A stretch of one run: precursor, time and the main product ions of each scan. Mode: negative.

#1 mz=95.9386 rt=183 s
peak_mz: 66.000 76.963 77.972 79.964 41.997 50.011 63.961
Abundance: 100.00 100.00 100.00 100.00 85.69 85.69 85.69

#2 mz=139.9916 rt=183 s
peak_mz: 95.935
Abundance: 100.00

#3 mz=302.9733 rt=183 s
peak_mz: 139.984 95.935 76.023
Abundance: 100.00 14.32 3.26

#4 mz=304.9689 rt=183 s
peak_mz: 139.982 141.978 95.935 97.930 61.989 76.020 96.940 100.044 126.904 152.000
Abundance: 100.00 65.53 12.45 10.25 4.10 4.10 4.10 4.10 4.10 4.10

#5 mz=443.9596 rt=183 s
peak_mz: 139.984 61.991 95.932 141.980
Abundance: 100.00 4.85 4.85 4.85

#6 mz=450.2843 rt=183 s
peak_mz: 253.216 139.984 196.040 78.959 214.051 122.981 152.002 225.190 414.254 444.230
Abundance: 100.00 12.34 9.26 6.17 6.17 3.09 3.09 3.09 3.09 3.09

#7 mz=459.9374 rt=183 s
peak_mz: 139.986 253.214 95.932 450.263
Abundance: 100.00 11.65 5.83 5.83

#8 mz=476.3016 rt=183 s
peak_mz: 279.229 278.224 139.984 196.038 152.005 215.050 277.224
Abundance: 100.00 11.51 7.53 7.53 3.76 3.76 3.76

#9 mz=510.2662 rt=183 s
peak_mz: 139.987 452.284 279.226 255.233 476.279 436.283 95.936 277.222 278.220
Abundance: 100.00 21.24 19.80 8.64 6.92 5.18 3.46 3.46 3.46

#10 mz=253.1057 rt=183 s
peak_mz: 59.014
Abundance: 100.00

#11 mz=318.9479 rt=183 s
peak_mz: 139.986 57.978 59.012 95.936 61.986 76.021 98.026 155.031 180.079 66.042 78.918 99.056 113.039 140.982 149.031 153.059 158.958 224.053 43.017 57.037 59.992 71.017
Abundance: 100.00 89.01 22.55 15.27 7.64 7.64 7.64 7.64 7.64 3.82 3.82 3.82 3.82 3.82 3.82 3.82 3.82 3.82 3.27 3.27 3.27 3.27

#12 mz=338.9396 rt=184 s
peak_mz: 139.986 230.920 95.934 108.015 63.962 68.997 122.972 141.045 154.051 192.990 198.958 274.980 59.016 71.050 73.012 78.924 80.018 80.921 94.975 97.027 187.886 190.020
Abundance: 100.00 17.26 11.51 11.51 5.75 5.75 5.75 5.75 5.75 5.75 5.75 5.75 4.93 4.93 4.93 4.93 4.93 4.93 4.93 4.93 4.93 4.93

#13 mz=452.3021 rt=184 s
peak_mz: 255.233 196.040
Abundance: 100.00 6.27

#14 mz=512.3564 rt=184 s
peak_mz: 255.235 438.293 213.185 452.272 59.012
Abundance: 100.00 80.66 15.86 8.64 5.22

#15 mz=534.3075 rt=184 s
peak_mz: 438.299 452.275 255.230 196.038 213.187 474.235 80.916 319.226 349.208 139.979 152.007 214.047 236.024 410.251 424.189 436.941 456.162 471.271 476.251 490.311 498.252 512.236
Abundance: 100.00 55.18 51.81 22.11 13.27 13.27 8.84 8.84 8.84 4.42 4.42 4.42 4.42 4.42 4.42 4.42 4.42 4.42 4.42 4.42 4.42 4.42

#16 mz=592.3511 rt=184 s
peak_mz: 139.984 122.975 317.203 542.285 255.235 452.281 95.935 138.869 152.996 171.004 293.195 299.212 440.830 510.234 518.246 524.165 524.297 532.259 534.277 540.274 556.180 391.174
Abundance: 100.00 10.83 10.83 10.83 7.22 7.22 3.61 3.61 3.61 3.61 3.61 3.61 3.61 3.61 3.61 3.61 3.61 3.61 3.61 3.61 3.61 3.10

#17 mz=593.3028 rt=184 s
peak_mz: 139.981 140.987 318.220 469.242 511.228 549.189
Abundance: 100.00 4.41 4.41 4.41 4.41 4.41

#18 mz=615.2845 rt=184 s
peak_mz: 139.981 452.278 140.985 255.235 541.274 61.987 152.989 171.004 374.993 455.235 519.254 555.312 563.301 579.259 587.047 593.195 122.978 135.902 141.980 175.116 231.976 247.920
Abundance: 100.00 23.29 15.53 15.53 15.53 7.76 7.76 7.76 7.76 7.76 7.76 7.76 7.76 7.76 7.76 7.76 6.65 6.65 6.65 6.65 6.65 6.65

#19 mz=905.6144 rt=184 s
peak_mz: 452.269 615.498 905.611 139.982 255.230 451.268 615.212 887.430 197.937 276.095 295.232 443.839 449.973 450.257 450.865 451.659 452.475 456.399 487.176 507.255 511.785 523.776
Abundance: 100.00 9.25 9.25 4.63 4.63 4.63 4.63 4.63 3.96 3.96 3.96 3.96 3.96 3.96 3.96 3.96 3.96 3.96 3.96 3.96 3.96 3.96

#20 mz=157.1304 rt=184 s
peak_mz: 59.016 61.989 109.046 42.002 72.009 77.952 96.984
Abundance: 100.00 6.65 6.65 3.32 3.32 3.32 3.32

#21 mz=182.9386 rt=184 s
peak_mz: 61.987 68.996
Abundance: 100.00 8.20

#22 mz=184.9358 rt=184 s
peak_mz: 61.988 68.996 41.996 59.015 124.973 140.061 43.025 71.016 79.960 83.047 84.022 96.959 99.032 121.030 121.967 122.977 136.935 138.939 149.038 158.038
Abundance: 100.00 10.35 5.17 5.17 5.17 5.17 4.43 4.43 4.43 4.43 4.43 4.43 4.43 4.43 4.43 4.43 4.43 4.43 4.43 4.43

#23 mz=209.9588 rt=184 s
peak_mz: 61.989 42.000 121.053 152.003 106.028 59.012 79.958 81.949 136.038 137.045 148.053
Abundance: 100.00 9.19 9.19 9.19 6.12 3.06 3.06 3.06 3.06 3.06 3.06

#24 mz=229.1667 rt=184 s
peak_mz: 116.073 185.162 82.067 96.026 96.960 100.081 113.033 130.088 41.997 44.998 59.016 71.021 75.007 83.013 84.081 85.032 86.025 99.009 106.032 107.039 113.942 122.936
Abundance: 100.00 100.00 50.00 50.00 50.00 50.00 50.00 50.00 42.85 42.85 42.85 42.85 42.85 42.85 42.85 42.85 42.85 42.85 42.85 42.85 42.85 42.85

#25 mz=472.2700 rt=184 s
peak_mz: 275.199 196.038 140.007 214.047 61.987 231.221
Abundance: 100.00 17.44 7.67 7.67 3.84 3.84

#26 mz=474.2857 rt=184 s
peak_mz: 277.220 196.036 275.206
Abundance: 100.00 8.07 5.81

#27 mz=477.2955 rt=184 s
peak_mz: 277.217 447.265 415.267 280.234 368.925 390.246 104.033 122.972 155.119 163.079 261.917 276.172 403.259 59.016 78.913 86.029 196.022 208.135 216.069 259.143 262.923 293.905
Abundance: 100.00 69.19 34.50 25.88 25.88 25.88 17.25 17.25 17.25 17.25 17.25 17.25 17.25 8.62 8.62 8.62 8.62 8.62 8.62 8.62 8.62 8.62

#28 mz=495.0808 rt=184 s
peak_mz: 165.021 329.022 449.062 467.065 477.043 124.975 177.014 189.018 205.016 207.023 243.032 245.005 247.029 269.049 285.035 287.020 289.030 301.036 325.035 357.027 369.033 407.078
Abundance: 100.00 100.00 100.00 100.00 100.00 66.65 66.65 66.65 66.65 66.65 66.65 66.65 66.65 66.65 66.65 66.65 66.65 66.65 66.65 66.65 66.65 66.65

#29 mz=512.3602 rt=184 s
peak_mz: 438.299 452.320 59.013 213.193 315.192
Abundance: 100.00 7.31 4.45 4.45 3.34

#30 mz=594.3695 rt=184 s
peak_mz: 438.299 520.292 295.234 542.285 141.015 255.235 319.226 534.303 544.309 558.313 59.016 122.972 139.986 213.193 224.061 257.273 309.247 367.237 430.881 474.235 514.219 528.269
Abundance: 100.00 73.97 36.21 28.96 21.73 14.48 14.48 14.48 14.48 14.48 7.24 7.24 7.24 7.24 7.24 7.24 7.24 7.24 7.24 7.24 7.24 7.24

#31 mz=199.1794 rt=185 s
peak_mz: 92.051 59.013 41.997 69.038 83.017 84.019 85.007 86.021 87.009 110.046 120.040 154.050 155.150 161.846 196.877
Abundance: 100.00 50.00 42.85 42.85 42.85 42.85 42.85 42.85 42.85 42.85 42.85 42.85 42.85 42.85 42.85

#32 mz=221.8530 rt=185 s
peak_mz: 42.000 59.015 72.016 79.967 80.966 111.011 123.900 61.987 114.016 121.992 124.011 126.098 132.989 139.005 140.011 142.122 147.031 163.007 185.813 203.825 219.158
Abundance: 100.00 100.00 50.00 50.00 50.00 50.00 50.00 42.85 42.85 42.85 42.85 42.85 42.85 42.85 42.85 42.85 42.85 42.85 42.85 42.85 42.85

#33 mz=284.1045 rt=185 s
peak_mz: 59.015 174.076 71.017 102.059 160.039 60.016 94.979 96.966 99.047 112.040 130.064 145.047 158.041 210.020 223.984 57.978 66.008 68.996 73.987 78.928 79.954 84.049
Abundance: 100.00 100.00 66.65 66.65 66.65 33.33 33.33 33.33 33.33 33.33 33.33 33.33 33.33 33.33 33.33 28.56 28.56 28.56 28.56 28.56 28.56 28.56

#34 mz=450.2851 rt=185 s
peak_mz: 253.216 196.038 122.978
Abundance: 100.00 8.54 3.77

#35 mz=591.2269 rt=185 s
peak_mz: 253.214 122.978 589.341 138.980 450.203 517.073 547.258 64.086 85.032 94.978 96.962 97.063 98.019 136.891 137.887 137.988 145.057 152.003 157.925 186.129 192.963 222.005
Abundance: 100.00 19.39 19.39 9.70 9.70 9.70 9.70 8.31 8.31 8.31 8.31 8.31 8.31 8.31 8.31 8.31 8.31 8.31 8.31 8.31 8.31 8.31

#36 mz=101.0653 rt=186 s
peak_mz: 57.038
Abundance: 100.00

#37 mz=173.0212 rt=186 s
peak_mz: 57.978 59.015 41.999 79.956 87.003 95.027 44.999 59.993 61.990 64.025 76.974 81.034 93.049 95.936 102.064 111.003 116.052 126.996 131.080 136.930
Abundance: 100.00 100.00 50.00 50.00 50.00 50.00 42.85 42.85 42.85 42.85 42.85 42.85 42.85 42.85 42.85 42.85 42.85 42.85 42.85 42.85

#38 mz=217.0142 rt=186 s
peak_mz: 59.014 156.980
Abundance: 100.00 5.55

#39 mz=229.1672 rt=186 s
peak_mz: 185.164 116.070 130.091 61.988 115.074 125.008 129.101 41.999 52.016 63.065 66.004 68.999 71.013 80.961 82.065 94.962 97.954 99.010 101.019 108.991 111.867 114.088
Abundance: 100.00 75.00 50.00 25.00 25.00 25.00 25.00 21.42 21.42 21.42 21.42 21.42 21.42 21.42 21.42 21.42 21.42 21.42 21.42 21.42 21.42 21.42

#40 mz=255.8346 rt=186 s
peak_mz: 201.833 219.843 98.025 184.876 166.862 61.992 80.922 130.070 199.834 220.844 228.943 68.050 71.014 81.958 89.016 99.929 109.040 111.002 113.060 122.913 139.941 147.898
Abundance: 100.00 31.05 15.71 15.71 10.47 5.24 5.24 5.24 5.24 5.24 5.24 4.49 4.49 4.49 4.49 4.49 4.49 4.49 4.49 4.49 4.49 4.49

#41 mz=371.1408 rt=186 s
peak_mz: 59.016 175.075 78.917 145.064 61.988 115.019 124.008 126.001 176.971 252.872 311.047 311.156 73.029 74.025 81.070 81.949 83.051 87.001 89.020 91.041 99.082 106.912
Abundance: 100.00 100.00 66.65 66.65 33.33 33.33 33.33 33.33 33.33 33.33 33.33 33.33 28.56 28.56 28.56 28.56 28.56 28.56 28.56 28.56 28.56 28.56

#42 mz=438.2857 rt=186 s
peak_mz: 241.215 196.038 78.959 140.016 377.245 152.998 173.106
Abundance: 100.00 10.03 6.02 6.02 6.02 4.01 4.01

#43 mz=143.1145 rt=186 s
peak_mz: 59.014 80.919 61.016 116.049 40.017 41.998 44.015 57.975 81.955 83.003 95.053 113.021 115.023
Abundance: 100.00 66.65 33.33 33.33 28.56 28.56 28.56 28.56 28.56 28.56 28.56 28.56 28.56

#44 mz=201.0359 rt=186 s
peak_mz: 59.014 41.999
Abundance: 100.00 3.62

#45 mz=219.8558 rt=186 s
peak_mz: 80.964 59.016 124.007 149.004 41.998 60.016 61.995 112.018 133.991 166.862 106.976 140.009 149.992 201.825 67.029 79.955 87.010 98.033 100.036 112.993 121.027 121.994
Abundance: 100.00 20.09 20.09 20.09 13.39 13.39 13.39 13.39 13.39 13.39 6.70 6.70 6.70 6.70 5.74 5.74 5.74 5.74 5.74 5.74 5.74 5.74

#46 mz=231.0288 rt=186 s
peak_mz: 96.958 171.137 59.014 73.018 80.962 101.022 123.022 149.002 82.999 88.008 93.043 116.058 128.106 128.901 131.993 132.869 133.036 136.048 152.890 154.900 156.988 176.866
Abundance: 100.00 100.00 50.00 50.00 50.00 50.00 50.00 50.00 42.85 42.85 42.85 42.85 42.85 42.85 42.85 42.85 42.85 42.85 42.85 42.85 42.85 42.85

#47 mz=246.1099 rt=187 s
peak_mz: 121.052 124.072 122.101 127.081 186.039 44.997 55.020 56.980 61.988 73.032 79.958 104.050 108.079 126.001 143.949 148.038 154.013 156.035 165.023 165.870 170.087 171.142
Abundance: 100.00 66.65 33.33 33.33 33.33 28.56 28.56 28.56 28.56 28.56 28.56 28.56 28.56 28.56 28.56 28.56 28.56 28.56 28.56 28.56 28.56 28.56

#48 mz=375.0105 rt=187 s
peak_mz: 217.000 59.012 173.013 236.106 375.015 61.990 91.010 122.972 159.000 314.972 73.030 74.991 98.029 112.075 118.918 122.043 145.047 146.061 147.071 151.962 155.005 157.017
Abundance: 100.00 91.85 42.85 21.42 21.42 10.71 10.71 10.71 10.71 10.71 9.19 9.19 9.19 9.19 9.19 9.19 9.19 9.19 9.19 9.19 9.19 9.19

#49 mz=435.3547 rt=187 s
peak_mz: 173.104 61.988 123.984 393.320 59.013 122.970 125.050 131.085 192.959 372.212 374.308 111.050 112.087 113.102 115.089 135.016 161.843 164.002 175.983 212.088 212.979 213.082
Abundance: 100.00 66.65 66.65 66.65 33.33 33.33 33.33 33.33 33.33 33.33 33.33 28.56 28.56 28.56 28.56 28.56 28.56 28.56 28.56 28.56 28.56 28.56

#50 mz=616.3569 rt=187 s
peak_mz: 542.288 317.206 153.001 201.167 540.189 224.072 242.064 273.184 299.200 337.096 435.330 436.905 471.180 512.217 513.191 541.375 543.159 556.113
Abundance: 100.00 19.96 6.42 6.42 6.42 3.21 3.21 3.21 3.21 3.21 3.21 3.21 3.21 3.21 3.21 3.21 3.21 3.21

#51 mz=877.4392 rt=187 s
peak_mz: 581.239 421.173 465.193 542.285 261.099 305.122 317.231 389.134 438.308 540.206 625.264 741.320 785.329 817.287 83.020 94.922 116.973 119.943 122.975 157.978 189.171 202.041
Abundance: 100.00 30.00 22.50 22.50 15.00 7.50 7.50 7.50 7.50 7.50 7.50 7.50 7.50 7.50 6.43 6.43 6.43 6.43 6.43 6.43 6.43 6.43

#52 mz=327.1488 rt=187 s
peak_mz: 83.051 130.083 146.047 61.988 127.037 71.011 81.036 119.016 283.247 59.016 96.007 113.060 124.973 134.053 137.996 144.067 173.000 196.122 217.126 226.081 240.127 308.849
Abundance: 100.00 76.16 57.27 29.09 29.09 19.40 19.40 19.40 19.40 9.70 9.70 9.70 9.70 9.70 9.70 9.70 9.70 9.70 9.70 9.70 9.70 9.70

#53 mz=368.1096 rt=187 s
peak_mz: 124.009 327.228 94.979 190.051 83.030 96.966 128.028 145.054 221.973 223.044 224.063 71.012 79.956 85.029 99.082 107.057 109.065 110.074 114.029 115.040 116.040 119.018
Abundance: 100.00 100.00 50.00 50.00 25.00 25.00 25.00 25.00 25.00 25.00 25.00 21.42 21.42 21.42 21.42 21.42 21.42 21.42 21.42 21.42 21.42 21.42

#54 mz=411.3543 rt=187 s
peak_mz: 173.100 122.977 369.319 131.085 325.326 41.017 59.016 61.987 78.923 124.018 152.035 187.093 219.832 57.036 99.049 101.022 112.089 134.061 137.993 139.974 143.070 156.957
Abundance: 100.00 47.19 47.19 31.47 31.47 15.73 15.73 15.73 15.73 15.73 15.73 15.73 15.73 13.49 13.49 13.49 13.49 13.49 13.49 13.49 13.49 13.49

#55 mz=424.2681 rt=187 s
peak_mz: 227.200 196.036
Abundance: 100.00 11.43

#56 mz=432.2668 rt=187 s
peak_mz: 227.198 61.988 196.040 424.241 59.011 174.102 214.041
Abundance: 100.00 93.46 10.31 10.31 5.15 5.15 5.15

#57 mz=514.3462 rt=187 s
peak_mz: 61.987 317.211
Abundance: 100.00 3.56

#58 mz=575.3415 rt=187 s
peak_mz: 122.978 94.982 515.294
Abundance: 100.00 5.13 5.13

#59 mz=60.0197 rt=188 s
peak_mz: 60.018 42.007 43.494
Abundance: 100.00 33.33 28.56

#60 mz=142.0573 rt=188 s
peak_mz: 59.017 60.017 41.003 68.021 70.024 42.002 57.978 61.988 78.017 79.962 90.006 97.939 98.991
Abundance: 100.00 75.00 25.00 25.00 25.00 21.42 21.42 21.42 21.42 21.42 21.42 21.42 21.42

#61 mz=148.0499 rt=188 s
peak_mz: 102.035 120.044 62.991 66.008 88.044 92.047
Abundance: 100.00 100.00 42.85 42.85 42.85 42.85

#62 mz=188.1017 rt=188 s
peak_mz: 41.000 116.072 43.018 41.970 57.037 59.020 80.919 87.005 89.022 99.925 100.077 114.091 118.047 141.866 145.020 158.026 160.003
Abundance: 100.00 100.00 50.00 42.85 42.85 42.85 42.85 42.85 42.85 42.85 42.85 42.85 42.85 42.85 42.85 42.85 42.85

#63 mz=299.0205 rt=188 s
peak_mz: 205.062 59.014 173.013 177.033 80.964 217.002 223.028 79.956 98.023 174.990 61.987 158.995 159.998 200.124 201.027 269.017 55.018 71.022 73.030 83.047 84.049 91.022
Abundance: 100.00 45.80 40.50 40.23 27.17 27.17 27.17 10.86 10.86 10.86 5.43 5.43 5.43 5.43 5.43 5.43 4.66 4.66 4.66 4.66 4.66 4.66

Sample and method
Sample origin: Haliotis discus hannai
Instrument: ABI Sciex 5600 TripleTOF
Preparation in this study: Hepatopancreas of three pooled abalones ground in liquid nitrogen, extracted with methanol:acetonitrile:water 2:2:1, dried and reconstituted; HILIC UHPLC (BEH Amide) on TripleTOF 6600, positive and negative mode.
Acclimation: 30 °C for 62 days
Method: negative ion mode, HILIC
Treatment: 31 °C acute heat for 3 hours
Material: hepatopancreas
Sample: heat exposure: group H exposure to 31°C for 3hours
Dataset: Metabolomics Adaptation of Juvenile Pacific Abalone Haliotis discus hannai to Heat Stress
